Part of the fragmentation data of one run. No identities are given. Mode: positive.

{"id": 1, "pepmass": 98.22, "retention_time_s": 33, "ms2": [[88.75,2610],[89.40,7046],[98.26,10000]]}

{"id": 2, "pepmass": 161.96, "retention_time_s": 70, "ms2": [[59.82,1991],[71.83,1302],[83.83,2837],[84.81,462],[95.83,729],[101.86,512],[125.89,2185],[126.93,739],[143.93,10000],[144.86,1108]]}

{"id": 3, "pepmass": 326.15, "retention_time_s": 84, "ms2": [[165.02,452],[182.05,2054],[194.02,717],[280.16,2144],[298.21,1678],[308.16,10000]]}

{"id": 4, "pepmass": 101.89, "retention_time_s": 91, "ms2": [[81.38,8589],[90.31,10000],[99.15,1048]]}

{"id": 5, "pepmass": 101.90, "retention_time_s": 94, "ms2": [[81.29,7827],[90.32,10000],[99.16,1018]]}

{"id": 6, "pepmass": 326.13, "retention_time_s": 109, "ms2": [[164.99,533],[182.02,2174],[194.09,674],[280.12,2246],[298.20,1758],[308.16,10000]]}

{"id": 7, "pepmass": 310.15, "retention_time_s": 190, "ms2": [[119.97,457],[131.91,316],[166.04,2253],[177.96,787],[264.12,1860],[282.18,1476],[292.12,10000]]}

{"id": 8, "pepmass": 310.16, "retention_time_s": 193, "ms2": [[119.91,531],[131.94,320],[166.05,2257],[177.96,806],[264.12,2252],[282.11,1625],[292.16,10000]]}

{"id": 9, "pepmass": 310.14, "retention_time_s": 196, "ms2": [[119.96,466],[166.00,2009],[178.04,742],[264.15,2053],[282.17,1484],[292.15,10000]]}

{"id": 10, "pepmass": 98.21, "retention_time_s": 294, "ms2": [[88.76,2296],[89.39,7734],[98.22,10000]]}

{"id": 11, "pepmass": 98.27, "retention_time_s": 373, "ms2": [[88.75,1262],[89.38,9678],[98.30,10000]]}

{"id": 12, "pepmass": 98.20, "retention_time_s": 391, "ms2": [[89.24,10000],[98.40,6177]]}

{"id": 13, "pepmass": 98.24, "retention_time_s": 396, "ms2": [[88.80,1938],[89.40,6396],[98.28,10000]]}

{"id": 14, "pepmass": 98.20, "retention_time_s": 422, "ms2": [[88.78,3496],[89.40,9771],[98.18,10000]]}

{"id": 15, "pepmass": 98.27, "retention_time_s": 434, "ms2": [[88.77,2213],[89.39,5938],[98.27,10000]]}

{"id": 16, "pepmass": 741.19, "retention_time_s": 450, "ms2": [[287.07,5981],[433.15,10000],[579.21,1956],[595.34,1288]]}

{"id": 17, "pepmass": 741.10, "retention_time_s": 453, "ms2": [[287.07,6123],[433.18,10000],[579.22,1960],[595.26,1401]]}

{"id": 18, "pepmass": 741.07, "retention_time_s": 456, "ms2": [[287.07,6270],[329.18,315],[433.16,10000],[579.30,2284],[595.22,1553]]}

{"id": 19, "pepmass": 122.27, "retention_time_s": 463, "ms2": [[78.88,426],[80.83,570],[100.89,355],[101.89,10000],[104.90,583],[110.02,1030],[110.78,1492]]}

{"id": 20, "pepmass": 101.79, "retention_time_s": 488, "ms2": [[81.39,7759],[90.31,10000],[99.16,1071]]}

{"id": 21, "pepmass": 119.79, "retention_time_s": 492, "ms2": [[78.83,10000],[98.76,2401],[99.39,335],[107.94,1097]]}

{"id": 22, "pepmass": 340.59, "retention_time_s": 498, "ms2": [[209.12,753],[210.09,3022],[211.20,431],[227.11,2125],[228.09,959],[276.87,10000],[277.78,551],[331.46,8130],[332.41,576]]}

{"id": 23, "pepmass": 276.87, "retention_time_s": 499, "ms2": [[99.95,483],[210.14,7373],[211.14,1265],[227.25,10000],[267.83,763]]}

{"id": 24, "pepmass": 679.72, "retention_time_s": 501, "ms2": [[209.12,469],[336.27,471],[435.43,1979],[436.43,479],[452.50,304],[453.53,412],[569.65,304],[661.65,10000],[662.62,3730]]}

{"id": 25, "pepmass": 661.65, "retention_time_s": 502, "ms2": [[326.33,2051],[336.28,2418],[337.32,1381],[435.51,2664],[436.46,4404],[452.46,7451],[453.48,1890],[562.56,5239],[643.62,10000],[644.76,1830]]}

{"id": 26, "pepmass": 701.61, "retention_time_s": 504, "ms2": [[457.40,195],[458.49,77],[591.65,155],[592.76,96],[657.67,195],[658.76,174],[683.62,1184],[684.72,1133],[701.65,10000]]}

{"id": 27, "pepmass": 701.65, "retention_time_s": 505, "ms2": [[457.48,156],[591.68,128],[657.67,191],[658.75,99],[683.66,1122],[684.72,645],[701.67,10000]]}

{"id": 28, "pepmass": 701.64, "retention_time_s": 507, "ms2": [[457.43,151],[591.61,171],[592.67,76],[657.63,240],[658.78,219],[683.62,1160],[684.74,983],[699.68,63],[701.66,10000]]}

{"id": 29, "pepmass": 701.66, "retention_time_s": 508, "ms2": [[457.42,162],[458.44,56],[591.55,177],[592.64,74],[657.64,253],[658.77,132],[683.64,1049],[684.71,497],[701.69,10000]]}

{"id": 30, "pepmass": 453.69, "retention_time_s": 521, "ms2": [[210.12,668],[227.12,340],[337.30,787],[340.46,1067],[380.96,364],[390.11,2325],[435.66,536],[444.65,10000],[445.54,789]]}

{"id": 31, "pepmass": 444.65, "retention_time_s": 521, "ms2": [[209.15,768],[210.17,961],[226.15,971],[331.53,1970],[336.22,1072],[337.35,1116],[381.10,1725],[394.98,3933],[435.64,10000],[436.57,898]]}

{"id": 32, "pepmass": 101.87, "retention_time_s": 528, "ms2": [[81.39,7236],[90.29,10000],[99.23,1007]]}

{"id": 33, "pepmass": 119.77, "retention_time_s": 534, "ms2": [[78.88,10000],[90.89,775],[98.79,4155],[99.42,628],[101.93,301],[107.65,1167],[108.43,547],[110.25,478]]}

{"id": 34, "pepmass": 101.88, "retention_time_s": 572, "ms2": [[81.35,7290],[90.29,10000],[99.20,1028]]}

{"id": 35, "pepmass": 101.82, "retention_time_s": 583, "ms2": [[81.38,8022],[90.22,10000],[99.09,1022]]}

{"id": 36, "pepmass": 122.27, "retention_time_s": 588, "ms2": [[78.86,409],[80.81,775],[101.86,10000],[104.87,632],[110.11,1467],[110.80,1620]]}

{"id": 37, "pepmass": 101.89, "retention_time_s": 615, "ms2": [[81.39,9233],[90.19,10000],[99.20,1021]]}

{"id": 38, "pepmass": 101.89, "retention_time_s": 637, "ms2": [[81.35,7383],[90.29,10000],[99.21,1204]]}

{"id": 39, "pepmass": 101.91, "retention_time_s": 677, "ms2": [[81.34,8916],[90.29,10000],[99.12,1013]]}

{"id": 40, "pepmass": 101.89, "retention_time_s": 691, "ms2": [[81.38,7900],[90.31,10000],[99.23,1151]]}

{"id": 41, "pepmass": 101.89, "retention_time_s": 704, "ms2": [[81.36,7388],[90.22,10000],[99.14,1085],[101.82,310]]}

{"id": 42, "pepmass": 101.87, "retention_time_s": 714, "ms2": [[81.37,8228],[90.29,10000],[99.24,1000]]}

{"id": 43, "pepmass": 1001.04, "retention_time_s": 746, "ms2": [[681.47,668],[723.69,485],[745.45,494],[950.84,1004],[964.63,557],[967.81,1349],[968.56,649],[969.69,515],[982.87,10000],[983.91,1807]]}

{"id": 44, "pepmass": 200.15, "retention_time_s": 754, "ms2": [[70.86,2847],[84.88,1372],[158.81,10000],[200.19,617]]}

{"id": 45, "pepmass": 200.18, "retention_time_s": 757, "ms2": [[70.90,10000],[84.83,6821],[158.92,9468],[182.49,307],[200.18,2277]]}

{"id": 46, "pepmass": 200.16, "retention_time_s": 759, "ms2": [[70.89,7905],[84.91,4275],[158.87,10000],[171.10,327],[200.25,1803]]}

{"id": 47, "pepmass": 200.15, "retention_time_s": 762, "ms2": [[70.88,2773],[84.95,2162],[158.87,10000],[200.22,1333]]}

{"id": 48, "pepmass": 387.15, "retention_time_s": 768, "ms2": [[118.94,1494],[126.96,2844],[136.94,704],[144.89,1238],[233.06,1654],[245.10,1451],[263.10,5454],[265.12,2759],[281.17,10000],[369.26,2891]]}

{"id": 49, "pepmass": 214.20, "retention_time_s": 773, "ms2": [[70.91,4209],[84.95,2822],[155.16,235],[167.74,157],[170.96,159],[172.27,641],[173.00,1206],[179.08,253],[196.13,598],[214.20,10000]]}

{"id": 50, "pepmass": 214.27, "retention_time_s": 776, "ms2": [[70.92,3931],[84.86,2554],[171.03,600],[171.95,823],[172.96,2390],[186.09,932],[187.09,884],[196.13,2192],[197.02,501],[214.25,10000]]}

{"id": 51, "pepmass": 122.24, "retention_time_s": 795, "ms2": [[78.79,943],[80.86,1306],[101.79,10000],[104.88,1203],[109.71,424],[110.64,2317]]}

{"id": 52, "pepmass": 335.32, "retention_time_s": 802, "ms2": [[118.99,1334],[145.10,1702],[146.99,1816],[149.04,1575],[159.03,1512],[161.08,1893],[173.02,2327],[243.28,6812],[261.23,7090],[317.28,10000]]}

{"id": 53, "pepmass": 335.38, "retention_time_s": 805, "ms2": [[132.95,1848],[144.98,1544],[147.13,2346],[160.95,2061],[163.06,1533],[173.16,2915],[243.24,4988],[261.15,5913],[299.32,1556],[317.39,10000]]}

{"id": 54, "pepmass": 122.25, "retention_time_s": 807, "ms2": [[78.88,658],[80.81,1185],[101.81,10000],[104.86,1063],[109.96,726],[110.75,1940],[122.25,334]]}

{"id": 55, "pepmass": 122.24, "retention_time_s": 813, "ms2": [[78.91,787],[80.80,1963],[101.86,10000],[104.95,1431],[109.74,540],[110.71,2502],[122.14,594]]}

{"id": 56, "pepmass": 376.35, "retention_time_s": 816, "ms2": [[209.05,1902],[275.26,654],[292.36,1248],[293.24,8140],[302.19,10000],[358.30,2947]]}

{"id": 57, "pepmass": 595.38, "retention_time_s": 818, "ms2": [[243.30,351],[335.32,3860],[559.37,2100],[577.30,10000]]}

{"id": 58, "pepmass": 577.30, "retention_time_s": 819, "ms2": [[243.17,1058],[261.26,1177],[299.32,347],[317.21,2015],[335.31,10000],[415.35,1031],[559.44,9434]]}

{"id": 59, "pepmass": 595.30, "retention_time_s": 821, "ms2": [[243.17,342],[317.25,307],[335.29,3560],[559.45,1979],[577.29,10000]]}

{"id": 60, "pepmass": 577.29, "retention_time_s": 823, "ms2": [[243.22,1315],[261.27,886],[299.31,381],[317.23,2340],[335.30,10000],[415.42,1582],[423.39,381],[559.45,8511]]}

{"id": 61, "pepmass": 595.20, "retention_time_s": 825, "ms2": [[317.37,450],[335.33,4163],[509.51,309],[559.40,1615],[577.32,10000]]}

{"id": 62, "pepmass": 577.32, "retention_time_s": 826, "ms2": [[243.34,1324],[261.35,790],[299.07,385],[317.29,1946],[335.41,10000],[415.26,1142],[430.38,509],[559.46,8276]]}

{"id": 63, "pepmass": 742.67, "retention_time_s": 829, "ms2": [[449.40,1653],[461.37,622],[639.52,1250],[657.58,7847],[675.48,10000],[689.43,454],[707.35,327]]}

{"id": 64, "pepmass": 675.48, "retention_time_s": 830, "ms2": [[265.21,336],[349.37,302],[405.34,524],[449.42,833],[461.42,962],[515.48,781],[621.58,1104],[639.58,2869],[657.55,10000]]}

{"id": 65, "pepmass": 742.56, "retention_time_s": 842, "ms2": [[449.32,1671],[461.42,616],[639.58,1213],[657.49,8013],[675.50,10000]]}

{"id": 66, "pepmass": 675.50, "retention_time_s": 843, "ms2": [[265.21,315],[405.38,315],[449.28,969],[461.41,876],[515.51,642],[621.62,1240],[639.58,3013],[657.61,10000]]}

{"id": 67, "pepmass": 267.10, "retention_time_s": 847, "ms2": [[94.91,436],[112.83,1815],[118.85,10000],[130.89,2108],[136.98,1775],[249.06,8550]]}

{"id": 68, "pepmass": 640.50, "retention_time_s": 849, "ms2": [[538.38,1223],[556.41,7432],[586.43,1471],[604.35,5225],[622.43,10000]]}

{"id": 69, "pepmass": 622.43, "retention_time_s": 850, "ms2": [[286.15,495],[337.43,869],[538.48,2805],[544.41,392],[556.49,10000],[568.56,645],[586.45,1780],[604.41,8608]]}

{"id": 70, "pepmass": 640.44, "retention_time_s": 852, "ms2": [[538.48,1047],[556.41,6470],[586.46,1200],[604.46,4548],[622.39,10000]]}

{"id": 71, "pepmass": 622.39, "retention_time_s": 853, "ms2": [[337.34,625],[472.46,436],[538.42,3125],[556.41,10000],[568.45,522],[586.42,1592],[604.47,5981]]}

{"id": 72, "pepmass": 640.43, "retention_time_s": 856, "ms2": [[538.47,1349],[556.46,8198],[586.38,1442],[604.37,4058],[622.39,10000]]}

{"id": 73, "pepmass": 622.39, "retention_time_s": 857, "ms2": [[538.38,3179],[556.39,10000],[568.47,376],[586.47,1696],[604.44,3845]]}

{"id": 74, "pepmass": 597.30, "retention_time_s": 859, "ms2": [[335.12,340],[337.31,10000],[561.37,1696],[562.41,1277],[579.29,4172]]}

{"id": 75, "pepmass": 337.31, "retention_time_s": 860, "ms2": [[108.90,3213],[121.02,3342],[135.03,3713],[149.04,2893],[161.12,3689],[163.05,4216],[175.18,4792],[245.26,6401],[263.26,10000],[319.30,4158]]}

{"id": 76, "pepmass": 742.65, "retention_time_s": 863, "ms2": [[449.38,1609],[461.36,593],[639.57,1255],[657.51,7759],[675.50,10000]]}

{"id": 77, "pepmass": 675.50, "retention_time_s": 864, "ms2": [[265.23,456],[405.33,532],[449.38,850],[461.49,911],[497.40,335],[515.49,558],[621.65,1311],[639.54,3076],[657.53,10000]]}

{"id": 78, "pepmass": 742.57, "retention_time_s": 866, "ms2": [[449.41,1320],[461.43,525],[639.60,1192],[657.53,7305],[675.48,10000],[689.49,364]]}

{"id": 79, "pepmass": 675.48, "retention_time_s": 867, "ms2": [[265.18,513],[405.36,435],[447.48,319],[449.48,1215],[461.42,1058],[479.41,301],[515.43,608],[621.64,1324],[639.50,3152],[657.54,10000]]}

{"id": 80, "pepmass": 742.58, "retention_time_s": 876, "ms2": [[449.32,1387],[461.49,483],[621.60,306],[639.57,1140],[657.56,7432],[675.50,10000],[689.48,302]]}

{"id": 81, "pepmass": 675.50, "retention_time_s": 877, "ms2": [[265.22,714],[405.27,406],[449.38,1205],[461.42,770],[515.47,968],[603.53,467],[621.66,1130],[639.55,2798],[657.52,10000]]}

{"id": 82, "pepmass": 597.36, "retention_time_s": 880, "ms2": [[335.23,382],[337.41,1661],[561.48,2834],[579.32,10000]]}

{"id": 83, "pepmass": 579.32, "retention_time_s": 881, "ms2": [[245.23,389],[317.13,1371],[335.20,1216],[337.37,5933],[561.45,10000]]}

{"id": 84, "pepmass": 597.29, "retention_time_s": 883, "ms2": [[335.14,394],[337.29,2029],[561.35,2839],[579.38,10000]]}

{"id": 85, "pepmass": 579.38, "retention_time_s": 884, "ms2": [[245.25,512],[317.14,1377],[335.24,1387],[337.38,5151],[561.41,10000]]}

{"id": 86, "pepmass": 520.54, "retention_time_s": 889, "ms2": [[184.00,2156],[502.45,10000],[503.46,1013]]}

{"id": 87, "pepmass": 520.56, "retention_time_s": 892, "ms2": [[184.06,2062],[502.46,10000],[503.41,1230]]}

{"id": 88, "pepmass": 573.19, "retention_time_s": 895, "ms2": [[291.40,407],[313.35,9502],[447.41,422],[537.36,2507],[555.34,10000]]}

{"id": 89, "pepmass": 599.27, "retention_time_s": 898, "ms2": [[245.15,423],[263.29,1075],[337.31,8438],[417.36,1534],[563.42,6343],[580.66,953],[581.34,10000]]}

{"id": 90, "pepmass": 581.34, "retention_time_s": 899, "ms2": [[245.18,919],[263.29,1525],[319.18,458],[337.34,10000],[409.51,338],[417.41,1172],[489.39,332],[563.36,5327]]}

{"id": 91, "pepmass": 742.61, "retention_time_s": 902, "ms2": [[449.31,1266],[461.46,461],[639.58,930],[657.50,6992],[675.48,10000]]}

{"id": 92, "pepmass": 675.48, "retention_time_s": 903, "ms2": [[265.21,392],[405.32,537],[449.44,1119],[461.45,740],[515.47,571],[621.62,941],[639.51,2668],[657.54,10000]]}

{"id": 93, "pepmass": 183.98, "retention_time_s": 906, "ms2": [[59.91,1262],[85.84,10000],[124.88,2534]]}

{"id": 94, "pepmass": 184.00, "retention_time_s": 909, "ms2": [[59.88,1285],[70.90,349],[85.94,10000],[124.81,2715]]}

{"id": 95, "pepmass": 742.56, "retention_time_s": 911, "ms2": [[449.42,1306],[461.34,384],[639.50,1149],[657.48,6958],[675.48,10000],[689.54,373]]}

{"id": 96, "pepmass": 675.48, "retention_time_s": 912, "ms2": [[265.21,656],[405.33,532],[449.39,1256],[461.37,836],[515.43,1010],[603.53,396],[621.62,1188],[639.62,3677],[657.52,10000]]}

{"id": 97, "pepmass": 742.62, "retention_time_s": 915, "ms2": [[449.40,1261],[461.39,502],[639.56,1201],[657.48,7622],[675.49,10000]]}

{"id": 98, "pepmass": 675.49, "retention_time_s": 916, "ms2": [[265.08,593],[405.37,592],[449.31,1298],[461.43,559],[515.43,699],[603.53,338],[621.64,1161],[639.58,3354],[657.52,10000]]}

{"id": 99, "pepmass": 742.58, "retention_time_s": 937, "ms2": [[449.43,1189],[461.42,414],[639.52,1009],[657.48,6909],[675.48,10000],[689.48,311]]}

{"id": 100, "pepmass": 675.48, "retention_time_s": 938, "ms2": [[265.30,309],[405.38,429],[431.42,316],[449.41,1199],[461.50,704],[515.46,636],[603.60,371],[621.58,1426],[639.61,3113],[657.49,10000]]}

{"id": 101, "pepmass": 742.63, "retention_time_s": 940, "ms2": [[449.36,1302],[461.43,482],[639.51,1150],[657.46,7549],[675.50,10000],[689.53,463]]}

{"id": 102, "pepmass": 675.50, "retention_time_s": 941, "ms2": [[265.26,452],[405.39,460],[449.40,1256],[461.43,1089],[515.48,790],[621.60,1086],[639.56,3328],[657.61,10000]]}

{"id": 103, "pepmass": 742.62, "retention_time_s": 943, "ms2": [[449.31,1460],[461.44,381],[639.49,1064],[657.57,7275],[675.48,10000],[689.51,370]]}

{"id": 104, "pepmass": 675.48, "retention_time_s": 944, "ms2": [[265.25,615],[331.33,437],[387.34,348],[405.34,569],[449.44,1570],[461.36,554],[515.48,938],[621.59,1249],[639.54,3350],[657.59,10000]]}

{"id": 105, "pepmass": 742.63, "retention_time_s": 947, "ms2": [[449.31,1281],[461.46,425],[639.49,1127],[657.48,6782],[675.51,10000],[689.39,415],[707.35,301]]}

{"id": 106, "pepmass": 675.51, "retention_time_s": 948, "ms2": [[265.27,676],[405.29,471],[449.43,1194],[461.43,1116],[515.46,806],[621.47,1209],[639.61,3638],[657.50,10000]]}

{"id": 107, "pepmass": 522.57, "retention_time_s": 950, "ms2": [[184.05,1986],[504.46,10000],[505.47,1162]]}

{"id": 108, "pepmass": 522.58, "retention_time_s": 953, "ms2": [[184.07,1927],[504.44,10000],[505.52,1044]]}

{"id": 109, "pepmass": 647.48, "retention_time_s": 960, "ms2": [[235.17,2424],[255.13,1142],[265.20,1727],[277.24,10000],[303.15,1482],[309.20,1237],[321.26,3296],[535.47,6763],[559.61,3430],[603.56,2068]]}

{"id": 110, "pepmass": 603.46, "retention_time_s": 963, "ms2": [[233.23,2688],[235.16,1533],[277.17,9966],[279.24,1594],[303.35,1509],[321.29,6274],[403.35,1770],[491.41,10000],[515.36,2866],[559.46,3362]]}

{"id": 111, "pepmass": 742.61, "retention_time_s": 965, "ms2": [[449.42,1187],[461.44,435],[639.57,996],[657.52,7256],[675.48,10000],[689.60,358]]}

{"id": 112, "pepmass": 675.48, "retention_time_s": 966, "ms2": [[265.26,609],[405.30,549],[449.36,1300],[461.36,817],[515.40,953],[603.53,547],[621.63,922],[639.58,3035],[657.59,10000]]}

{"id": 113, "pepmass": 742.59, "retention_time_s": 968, "ms2": [[449.37,1405],[639.64,1085],[657.50,6768],[675.48,10000]]}

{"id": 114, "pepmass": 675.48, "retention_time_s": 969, "ms2": [[265.19,413],[331.26,388],[405.28,480],[449.36,1074],[461.44,751],[515.49,609],[621.63,1456],[639.52,3086],[657.59,10000]]}

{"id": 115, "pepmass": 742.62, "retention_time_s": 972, "ms2": [[449.39,1293],[461.46,396],[639.51,1039],[657.46,6982],[675.55,10000],[689.53,320]]}

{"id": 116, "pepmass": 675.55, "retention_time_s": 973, "ms2": [[265.27,547],[405.37,574],[449.42,1067],[461.37,881],[513.47,332],[515.54,768],[621.52,1227],[639.53,2976],[657.53,10000]]}

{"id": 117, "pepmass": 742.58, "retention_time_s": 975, "ms2": [[449.39,1426],[461.44,486],[639.58,1218],[657.51,7061],[675.50,10000],[689.60,351]]}

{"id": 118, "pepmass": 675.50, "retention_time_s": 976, "ms2": [[265.16,431],[405.28,553],[449.46,1227],[461.46,884],[497.50,390],[515.43,994],[603.50,530],[621.57,1333],[639.62,3516],[657.54,10000]]}

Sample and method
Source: Celastrus orbiculatus
Mass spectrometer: Thermo LTQ
Title: 20200424 Celastrace orbiculatus CBNU
